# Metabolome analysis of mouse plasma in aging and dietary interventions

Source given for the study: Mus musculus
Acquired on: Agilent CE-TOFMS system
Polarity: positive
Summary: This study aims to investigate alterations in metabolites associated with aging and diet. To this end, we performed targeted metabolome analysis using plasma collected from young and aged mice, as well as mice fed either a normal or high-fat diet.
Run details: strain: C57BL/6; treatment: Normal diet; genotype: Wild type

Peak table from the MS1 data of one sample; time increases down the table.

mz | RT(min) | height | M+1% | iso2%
267.228 | 18.52 | 2.4e3 | - | -
64.900 | 18.52 | 2.3e3 | - | -
68.024 | 18.53 | 3.9e3 | - | -
162.995 | 18.53 | 3.8e3 | - | -
158.107 | 18.54 | 4.9e3 | - | -
66.249 | 18.55 | 7.7e3 | - | -
153.035 | 18.55 | 6.7e3 | - | -
166.059 | 18.55 | 2.9e3 | - | -
385.291 | 18.56 | 2.8e3 | - | -
64.020 | 18.56 | 2.5e3 | - | -
101.009 | 18.56 | 2.2e3 | - | -
116.991 | 18.58 | 6.4e3 | - | -
165.015 | 18.58 | 2.6e3 | - | -
67.304 | 18.59 | 2.6e3 | - | -
67.242 | 18.62 | 3.0e3 | - | -
164.985 | 18.64 | 2.2e3 | - | -
97.203 | 18.65 | 2.3e3 | - | -
66.352 | 18.66 | 6.5e3 | - | -
66.474 | 18.67 | 5.5e3 | - | -
297.245 | 18.67 | 2.6e3 | - | -
66.437 | 18.68 | 5.4e3 | - | -
166.059 | 18.68 | 2.9e3 | - | -
129.033 | 18.70 | 7.5e3 | - | -
68.023 | 18.70 | 4.3e3 | - | -
84.077 | 18.71 | 2.3e3 | - | -
147.046 | 18.72 | 4.7e3 | - | -
67.285 | 18.74 | 2.6e3 | - | -
162.991 | 18.75 | 3.7e3 | - | -
67.479 | 18.76 | 2.3e3 | - | -
64.914 | 18.76 | 2.2e3 | - | -
66.837 | 18.77 | 3.5e3 | - | -
67.328 | 18.78 | 2.6e3 | - | -
107.069 | 18.83 | 4.1e3 | - | -
66.024 | 18.84 | 8.9e3 | - | -
204.032 | 18.84 | 3.0e3 | - | -
67.441 | 18.84 | 2.3e3 | - | -
67.569 | 18.84 | 2.2e3 | - | -
66.380 | 18.86 | 5.9e3 | - | -
162.995 | 18.86 | 4.0e3 | - | -
68.019 | 18.88 | 4.3e3 | - | -
